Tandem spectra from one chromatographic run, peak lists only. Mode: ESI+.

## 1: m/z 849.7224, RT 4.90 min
Peak m/z	Intensity [%]
110.075	10
120.084	13
147.080	11
244.135	56
245.137	11
341.191	100
342.193	21
365.203	41
366.205	9
478.289	23

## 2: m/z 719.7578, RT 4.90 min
Peak m/z	Intensity [%]
86.100	62
231.177	100
355.173	51
357.191	84
367.175	89
385.186	71
495.237	47
513.245	48
612.281	59
642.294	61

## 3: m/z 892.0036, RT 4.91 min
Peak m/z	Intensity [%]
120.083	16
227.108	27
244.135	47
245.125	18
326.180	21
341.190	100
342.193	23
475.234	21
583.339	36
725.436	26

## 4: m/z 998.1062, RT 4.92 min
Peak m/z	Intensity [%]
136.080	21
249.167	32
258.116	43
277.162	23
405.225	66
441.320	30
534.271	61
535.273	18
843.485	19
998.107	100

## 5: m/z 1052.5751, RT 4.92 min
Peak m/z	Intensity [%]
227.109	34
245.131	18
326.181	36
471.237	18
491.264	100
492.268	28
735.392	79
736.395	36
806.431	22
1052.574	54

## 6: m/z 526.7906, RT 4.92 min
Peak m/z	Intensity [%]
120.084	100
166.092	29
169.101	21
199.114	23
217.139	39
219.155	39
227.108	44
245.135	38
247.150	31
318.190	15

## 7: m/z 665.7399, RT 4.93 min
Peak m/z	Intensity [%]
86.100	50
136.079	100
169.138	46
231.176	70
249.166	96
258.115	60
277.163	46
292.137	40
405.226	66
534.271	41

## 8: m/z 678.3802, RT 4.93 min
Peak m/z	Intensity [%]
120.083	28
136.080	30
199.114	49
227.108	100
244.137	38
245.134	29
341.193	40
365.202	28
621.369	83
622.372	36

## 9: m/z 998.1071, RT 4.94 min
Peak m/z	Intensity [%]
101.074	21
136.079	36
249.166	44
258.116	56
277.163	31
314.181	34
405.225	80
441.320	35
534.271	71
998.106	100

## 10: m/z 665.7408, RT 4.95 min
Peak m/z	Intensity [%]
86.100	45
136.079	100
169.139	29
231.177	49
249.166	73
258.115	52
277.164	45
292.137	31
405.225	64
534.270	36

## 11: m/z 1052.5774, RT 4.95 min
Peak m/z	Intensity [%]
227.109	41
245.126	44
326.180	40
341.192	43
360.204	42
491.263	100
492.267	30
735.394	91
736.394	38
1052.572	54

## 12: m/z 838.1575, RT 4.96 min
Peak m/z	Intensity [%]
245.120	100
340.172	27
342.191	20
453.257	27
455.275	20
583.340	42
584.347	14
638.371	16
653.378	23
827.457	17

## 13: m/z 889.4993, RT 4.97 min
Peak m/z	Intensity [%]
173.133	69
187.149	22
201.129	31
215.145	9
217.125	33
284.168	16
302.180	21
314.180	100
315.184	18
341.193	10

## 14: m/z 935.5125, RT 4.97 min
Peak m/z	Intensity [%]
120.084	11
147.081	8
244.136	37
245.136	7
341.192	100
342.196	20
395.239	7
526.285	7
708.350	8
932.557	7

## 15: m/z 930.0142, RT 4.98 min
Peak m/z	Intensity [%]
110.074	17
120.084	24
244.136	55
245.135	15
251.152	14
314.181	67
315.183	14
341.193	100
342.194	22
392.202	16

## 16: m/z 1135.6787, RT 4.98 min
Peak m/z	Intensity [%]
305.197	50
307.211	68
335.207	88
341.193	58
441.320	84
725.373	53
755.384	100
1108.164	62
1108.663	66
1109.167	61

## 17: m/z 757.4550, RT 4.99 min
Peak m/z	Intensity [%]
86.099	56
183.155	47
231.176	100
305.195	52
307.211	74
317.197	71
335.207	81
498.275	44
711.417	48
755.385	53

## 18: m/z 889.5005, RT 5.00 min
Peak m/z	Intensity [%]
173.134	69
187.150	22
201.130	32
215.145	11
217.125	36
284.170	21
302.180	22
314.181	100
315.183	18
341.194	15

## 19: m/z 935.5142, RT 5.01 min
Peak m/z	Intensity [%]
120.085	9
244.137	44
245.135	7
296.169	10
341.193	100
342.194	15
395.243	8
526.285	10
708.347	6
821.442	6

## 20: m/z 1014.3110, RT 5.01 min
Peak m/z	Intensity [%]
120.085	8
136.081	5
187.148	8
244.136	33
245.138	5
341.193	100
342.196	21
367.248	5
395.242	8
526.288	8

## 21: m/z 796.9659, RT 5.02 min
Peak m/z	Intensity [%]
159.097	32
188.077	61
205.105	73
211.152	34
292.139	100
402.190	31
420.203	31
473.229	28
586.317	35
743.436	34

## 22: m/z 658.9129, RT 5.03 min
Peak m/z	Intensity [%]
183.156	32
188.078	79
205.104	54
211.151	40
234.131	27
251.159	100
292.139	72
364.247	92
365.249	28
574.392	57

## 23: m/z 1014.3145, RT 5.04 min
Peak m/z	Intensity [%]
120.085	10
187.151	6
244.138	34
245.135	8
341.194	100
342.198	24
395.244	8
466.284	7
526.289	9
652.369	7

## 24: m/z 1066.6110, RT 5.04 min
Peak m/z	Intensity [%]
173.133	14
197.136	13
201.129	16
244.139	37
245.122	50
296.208	15
341.194	100
342.196	30
583.346	28
827.460	14

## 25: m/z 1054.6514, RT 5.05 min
Peak m/z	Intensity [%]
136.080	53
199.186	35
227.181	55
292.138	59
421.185	51
441.320	38
518.313	30
647.359	74
648.364	28
1054.653	100

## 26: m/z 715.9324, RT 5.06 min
Peak m/z	Intensity [%]
188.076	51
205.103	47
211.151	26
292.137	53
365.204	100
393.248	37
478.291	79
479.294	23
688.434	55
689.437	24

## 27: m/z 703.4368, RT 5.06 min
Peak m/z	Intensity [%]
86.100	53
136.079	100
181.102	32
199.185	63
227.181	63
231.177	48
258.117	27
292.136	64
421.183	41
647.358	40

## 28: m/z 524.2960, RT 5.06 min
Peak m/z	Intensity [%]
86.100	35
120.084	75
132.105	24
171.081	81
183.154	81
211.150	46
219.087	64
339.213	100
340.216	25
410.252	64

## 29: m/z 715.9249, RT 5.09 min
Peak m/z	Intensity [%]
188.074	59
205.102	44
211.148	26
251.156	26
292.133	51
365.200	100
366.203	30
393.246	32
478.287	68
688.428	47

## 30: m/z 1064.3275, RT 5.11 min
Peak m/z	Intensity [%]
120.083	6
173.132	11
201.126	6
244.133	27
302.176	6
341.188	100
342.192	20
395.237	5
488.260	5
526.282	5

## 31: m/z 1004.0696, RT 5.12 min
Peak m/z	Intensity [%]
120.084	41
136.078	45
169.136	51
197.133	53
326.180	41
340.167	59
453.255	76
583.333	71
638.361	51
653.373	100

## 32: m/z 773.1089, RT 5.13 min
Peak m/z	Intensity [%]
150.060	30
200.142	100
227.106	69
228.137	32
342.188	50
455.274	41
475.230	41
583.334	99
584.339	40
638.362	47

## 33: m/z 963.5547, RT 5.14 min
Peak m/z	Intensity [%]
136.077	74
169.137	63
183.152	45
197.132	55
231.174	67
245.118	100
299.213	52
583.333	48
928.516	51
929.013	49

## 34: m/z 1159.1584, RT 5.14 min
Peak m/z	Intensity [%]
227.106	48
326.177	41
475.231	100
476.233	24
583.334	46
584.338	15
638.365	15
1032.628	19
1057.557	69
1058.562	38

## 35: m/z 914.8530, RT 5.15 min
Peak m/z	Intensity [%]
227.107	71
326.177	54
340.168	51
453.254	51
455.275	38
475.231	100
583.334	100
584.336	34
638.362	42
653.374	79

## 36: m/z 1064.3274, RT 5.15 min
Peak m/z	Intensity [%]
173.132	10
201.127	8
244.133	31
245.136	5
302.176	6
341.188	100
342.191	20
395.237	5
488.259	6
526.279	6

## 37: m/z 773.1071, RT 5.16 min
Peak m/z	Intensity [%]
200.143	100
227.107	55
228.136	26
249.130	24
326.178	26
342.188	33
455.273	32
583.335	82
584.339	28
638.364	39

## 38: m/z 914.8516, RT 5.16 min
Peak m/z	Intensity [%]
227.106	73
326.177	57
340.165	54
453.254	54
455.273	43
475.230	97
476.234	43
583.334	100
638.360	50
653.370	76

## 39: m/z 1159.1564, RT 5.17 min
Peak m/z	Intensity [%]
227.106	43
326.175	33
342.187	15
475.229	100
476.231	26
583.335	41
1032.625	18
1057.555	64
1058.560	37
1059.559	14

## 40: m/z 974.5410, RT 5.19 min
Peak m/z	Intensity [%]
110.072	28
120.082	30
323.176	42
365.199	100
392.199	64
410.209	50
478.285	57
491.268	27
840.496	35
970.203	31

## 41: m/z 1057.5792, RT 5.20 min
Peak m/z	Intensity [%]
227.107	36
245.117	100
326.177	31
341.186	29
342.187	33
455.273	30
475.230	46
583.333	96
584.336	34
638.359	39

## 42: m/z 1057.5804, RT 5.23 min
Peak m/z	Intensity [%]
227.107	25
245.117	100
341.186	24
342.190	24
455.274	22
475.227	36
583.332	73
584.334	29
638.360	28
827.444	23

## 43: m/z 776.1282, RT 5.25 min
Peak m/z	Intensity [%]
86.098	23
120.083	21
136.077	17
191.120	43
219.115	84
231.173	48
292.133	23
332.202	100
333.204	24
445.287	32

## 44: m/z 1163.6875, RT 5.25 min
Peak m/z	Intensity [%]
219.115	44
332.202	100
441.314	33
445.288	53
608.352	27
736.412	21
865.459	51
866.459	25
1151.710	24
1163.689	74

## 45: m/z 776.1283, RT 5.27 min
Peak m/z	Intensity [%]
86.098	33
120.082	24
136.078	24
191.120	52
219.116	100
231.173	44
292.132	23
332.201	96
333.204	20
445.286	29

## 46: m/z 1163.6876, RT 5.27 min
Peak m/z	Intensity [%]
219.116	47
332.201	100
441.312	34
445.287	53
608.353	27
736.413	23
865.457	45
866.458	23
1151.707	24
1163.687	52

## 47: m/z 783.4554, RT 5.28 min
Peak m/z	Intensity [%]
86.098	35
120.081	27
136.077	24
169.136	17
191.121	47
219.115	100
231.174	41
332.201	99
333.203	16
445.289	23

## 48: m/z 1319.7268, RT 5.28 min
Peak m/z	Intensity [%]
245.117	100
246.118	16
340.165	16
583.332	63
584.334	20
638.360	16
827.443	62
828.444	29
1032.618	24
1033.627	15

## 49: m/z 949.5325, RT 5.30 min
Peak m/z	Intensity [%]
201.126	14
245.116	100
300.196	21
340.165	17
342.185	14
455.271	17
583.331	39
584.334	16
638.360	16
827.440	23

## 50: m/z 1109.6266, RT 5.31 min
Peak m/z	Intensity [%]
263.142	21
296.201	5
300.195	9
340.165	8
360.196	100
361.199	23
638.358	10
933.548	6
1032.623	14
1033.622	9

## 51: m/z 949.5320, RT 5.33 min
Peak m/z	Intensity [%]
201.125	15
245.116	100
300.196	20
340.166	17
342.185	18
455.271	17
583.330	39
584.332	16
638.359	12
827.438	23

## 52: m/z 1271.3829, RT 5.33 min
Peak m/z	Intensity [%]
245.116	100
246.119	11
300.195	13
455.271	14
583.330	51
584.334	18
827.440	41
828.447	17
968.534	12
1032.619	17

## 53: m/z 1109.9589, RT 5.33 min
Peak m/z	Intensity [%]
263.143	26
296.202	7
300.195	7
340.166	10
360.197	100
361.198	21
453.251	7
638.358	9
1032.621	16
1033.622	8

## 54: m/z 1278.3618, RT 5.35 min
Peak m/z	Intensity [%]
245.116	100
300.194	23
340.165	15
455.269	18
463.257	14
583.330	56
584.335	18
827.437	32
828.442	20
1032.621	17

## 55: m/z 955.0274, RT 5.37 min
Peak m/z	Intensity [%]
120.083	50
173.130	100
187.144	29
201.126	55
226.121	20
245.117	37
302.173	34
392.198	34
583.333	28
840.496	23

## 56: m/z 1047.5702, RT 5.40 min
Peak m/z	Intensity [%]
227.104	68
326.173	52
340.166	49
365.222	31
453.251	35
475.227	100
476.229	32
583.329	98
638.355	37
1032.614	41

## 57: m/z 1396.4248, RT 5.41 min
Peak m/z	Intensity [%]
227.105	24
326.173	23
475.226	100
476.229	28
583.327	57
584.331	21
638.357	23
1032.613	32
1057.547	55
1058.553	34

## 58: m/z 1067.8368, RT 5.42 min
Peak m/z	Intensity [%]
300.195	93
326.173	52
340.164	78
453.249	59
463.260	48
583.327	95
638.357	72
968.533	47
1032.621	100
1033.619	60

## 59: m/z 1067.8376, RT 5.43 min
Peak m/z	Intensity [%]
227.104	50
300.194	80
326.172	54
340.164	99
453.249	56
463.259	46
583.329	95
638.353	71
1032.616	100
1033.621	56

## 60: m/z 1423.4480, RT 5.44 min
Peak m/z	Intensity [%]
326.172	55
583.326	100
584.332	35
638.356	83
718.350	76
1032.620	69
1033.620	36
1071.594	33
1300.673	71
1301.674	45

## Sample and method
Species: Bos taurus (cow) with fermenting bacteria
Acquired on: maXis
Material: yogurt
Method: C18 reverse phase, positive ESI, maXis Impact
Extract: ethanol-water (19:1)
Brand: Sun Valley Dairy
Project: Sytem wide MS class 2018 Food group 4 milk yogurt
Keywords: yogurt, milk, food, GFOP
